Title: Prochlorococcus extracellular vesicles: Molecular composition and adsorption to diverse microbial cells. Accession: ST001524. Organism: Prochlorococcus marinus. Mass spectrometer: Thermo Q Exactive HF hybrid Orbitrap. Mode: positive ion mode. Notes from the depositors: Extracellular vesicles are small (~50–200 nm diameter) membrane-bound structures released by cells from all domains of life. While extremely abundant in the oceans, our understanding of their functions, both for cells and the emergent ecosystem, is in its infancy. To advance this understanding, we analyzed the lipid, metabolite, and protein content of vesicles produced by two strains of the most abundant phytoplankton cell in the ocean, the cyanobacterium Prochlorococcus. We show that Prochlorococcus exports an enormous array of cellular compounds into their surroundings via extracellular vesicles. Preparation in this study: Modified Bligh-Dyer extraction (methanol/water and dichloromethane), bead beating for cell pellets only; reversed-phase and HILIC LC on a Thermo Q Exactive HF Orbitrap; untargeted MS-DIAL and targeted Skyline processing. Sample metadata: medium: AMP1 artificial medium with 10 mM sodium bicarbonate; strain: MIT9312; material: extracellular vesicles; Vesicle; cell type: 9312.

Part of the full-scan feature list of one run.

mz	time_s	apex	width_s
370.869	1465	1.3e6	9
796.687	1465	1.2e6	6
854.740	1465	8.9e5	7
730.708	1465	8.1e5	6
774.706	1465	7.5e5	5
814.723	1465	7.3e5	6
836.708	1465	6.8e5	6
858.688	1465	6.3e5	6
250.891	1466	3.5e7	9
290.884	1466	3.2e7	10
334.874	1466	1.3e7	9
312.892	1466	1.0e7	9
396.874	1466	8.1e6	9
224.912	1466	8.1e6	10
268.902	1466	7.2e6	9
518.787	1466	3.8e6	7
584.758	1466	3.5e6	6
664.795	1466	3.4e6	7
374.892	1466	3.3e6	9
726.795	1466	2.6e6	7
748.777	1466	2.5e6	6
686.777	1466	2.1e6	5
832.759	1466	2.1e6	6
452.815	1466	1.8e6	6
624.750	1466	1.8e6	6
770.759	1466	1.6e6	6
708.758	1466	1.5e6	5
646.759	1466	1.4e6	6
562.777	1466	1.3e6	6
624.777	1466	1.3e6	5
810.778	1466	1.3e6	6
730.745	1466	1.2e6	5
752.724	1466	8.5e5	5
374.867	1466	7.8e5	11
812.662	1466	7.3e5	6
226.910	1466	6.4e5	8
792.736	1466	6.1e5	12
520.785	1466	5.9e5	6
184.920	1467	2.6e7	12
412.822	1467	7.7e6	7
478.794	1467	4.7e6	6
228.910	1467	4.1e6	11
580.813	1467	3.9e6	7
496.831	1467	3.2e6	7
518.812	1467	2.8e6	6
642.813	1467	2.8e6	7
456.813	1467	2.5e6	7
346.850	1467	2.2e6	7
602.795	1467	2.1e6	5
600.732	1467	2.1e6	6
540.795	1467	1.7e6	6
282.871	1467	1.6e6	15
706.696	1467	1.1e6	5
848.733	1467	1.1e6	7
684.715	1467	1.1e6	5
640.724	1467	8.8e5	5
786.733	1467	8.2e5	6
724.731	1467	7.9e5	7
480.793	1467	6.3e5	6
144.927	1468	1.3e8	14
306.858	1468	1.6e7	9
372.830	1468	8.8e6	7
350.848	1468	6.9e6	9
558.831	1468	6.7e6	7
412.848	1468	4.4e6	9
290.910	1468	3.0e6	13
494.768	1468	2.8e6	6
434.830	1468	2.7e6	7
534.761	1468	1.9e6	5
680.769	1468	1.9e6	7
764.751	1468	1.6e6	5
702.751	1468	1.2e6	5
618.768	1468	1.1e6	7
414.846	1468	1.1e6	9
616.706	1468	1.0e6	7
662.733	1468	9.4e5	5
556.769	1468	8.0e5	6
640.751	1468	7.5e5	6
578.751	1468	7.4e5	6
374.854	1468	7.1e5	11
468.790	1468	7.0e5	6
496.767	1468	6.4e5	6
722.671	1468	6.4e5	5
266.865	1469	2.2e7	10
328.866	1469	5.8e6	10
388.804	1469	4.5e6	8
428.796	1469	3.5e6	8
596.787	1469	2.7e6	8
284.876	1469	2.5e6	9
474.849	1469	2.4e6	9
512.805	1469	1.9e6	8
658.788	1469	1.8e6	6
450.804	1469	1.5e6	8
534.786	1469	1.3e6	8
472.788	1469	1.3e6	7
185.954	1469	1.1e6	13
80.954	1469	1.1e6	17
390.802	1469	1.0e6	8
430.794	1469	8.0e5	8
718.724	1469	7.3e5	6
390.828	1469	7.3e5	12
598.785	1469	6.8e5	8
634.741	1469	6.7e5	6
864.707	1469	6.3e5	5
200.894	1470	1.5e7	11
282.839	1470	1.1e7	9
322.832	1470	7.3e6	8
574.805	1470	4.4e6	8
366.822	1470	3.4e6	8
428.822	1470	2.9e6	9
240.886	1470	2.6e6	10
242.878	1470	2.5e6	16
244.883	1470	2.3e6	10
202.892	1470	2.1e6	11
306.884	1470	1.9e6	11
390.866	1470	1.7e6	10
404.778	1470	1.7e6	8
510.742	1470	1.6e6	8
444.770	1470	1.6e6	7
612.761	1470	1.5e6	8
308.882	1470	1.5e6	15
696.743	1470	1.3e6	8
528.779	1470	9.9e5	8
430.820	1470	9.7e5	10
550.734	1470	9.5e5	7
758.744	1470	8.7e5	6
592.777	1470	7.7e5	8
526.716	1470	7.5e5	7
488.761	1470	7.4e5	6
362.824	1470	7.3e5	7
368.819	1470	7.3e5	8
712.717	1470	7.2e5	6
550.760	1470	6.7e5	7
346.838	1470	6.2e5	8
364.816	1470	6.1e5	12
160.901	1471	6.4e7	12
94.930	1471	8.8e6	13
344.840	1471	2.8e6	9
590.779	1471	2.1e6	8
338.806	1471	2.0e6	8
490.823	1471	1.8e6	8
324.856	1471	1.5e6	11
96.928	1471	1.3e6	13
444.796	1471	1.1e6	8
406.840	1471	1.0e6	9
506.797	1471	8.1e5	7
218.866	1471	7.8e5	10
300.811	1471	7.2e5	9
628.735	1471	6.4e5	7
466.779	1471	6.3e5	7
176.875	1472	1.3e7	10
216.868	1472	3.6e6	10
178.873	1472	3.0e6	10
242.910	1472	1.4e6	16
260.858	1472	1.3e6	9
322.857	1472	9.0e5	9
122.946	1472	8.3e5	17
360.814	1472	7.9e5	9
298.813	1473	2.6e6	9
382.796	1473	1.1e6	8
606.753	1473	6.8e5	8
83.061	1474	3.0e6	35
258.852	1474	2.8e6	14
236.870	1474	1.9e6	14
274.826	1474	1.2e6	12
298.845	1474	1.2e6	11
234.834	1474	8.9e5	12
406.802	1474	6.1e5	10
202.886	1475	1.3e6	17
258.884	1475	1.0e6	13
340.830	1475	8.6e5	11
124.087	1475	6.7e5	34
220.896	1476	2.6e6	17
202.918	1476	2.1e6	17
218.860	1476	1.6e6	14
218.891	1476	1.1e6	13
194.118	1476	7.3e5	33
180.904	1477	5.9e6	18
196.878	1477	3.6e6	15
174.896	1477	1.3e6	15
212.852	1477	7.5e5	12
113.071	1477	6.0e5	32
103.087	1478	1.7e6	8
85.077	1478	1.3e6	11
112.087	1478	1.1e6	35
101.071	1478	1.0e6	33
119.082	1478	9.4e5	11
132.102	1479	1.1e6	32
141.113	1480	1.0e7	31
158.922	1480	2.7e6	20
222.112	1480	1.9e6	30
120.972	1480	7.9e5	29
136.946	1480	6.7e5	18
183.975	1481	1.8e6	30
278.881	1481	7.1e5	23
99.056	1482	7.2e5	33
118.087	1483	4.9e6	28
142.948	1484	3.4e6	28
98.072	1484	2.9e6	34
122.007	1484	9.6e5	26
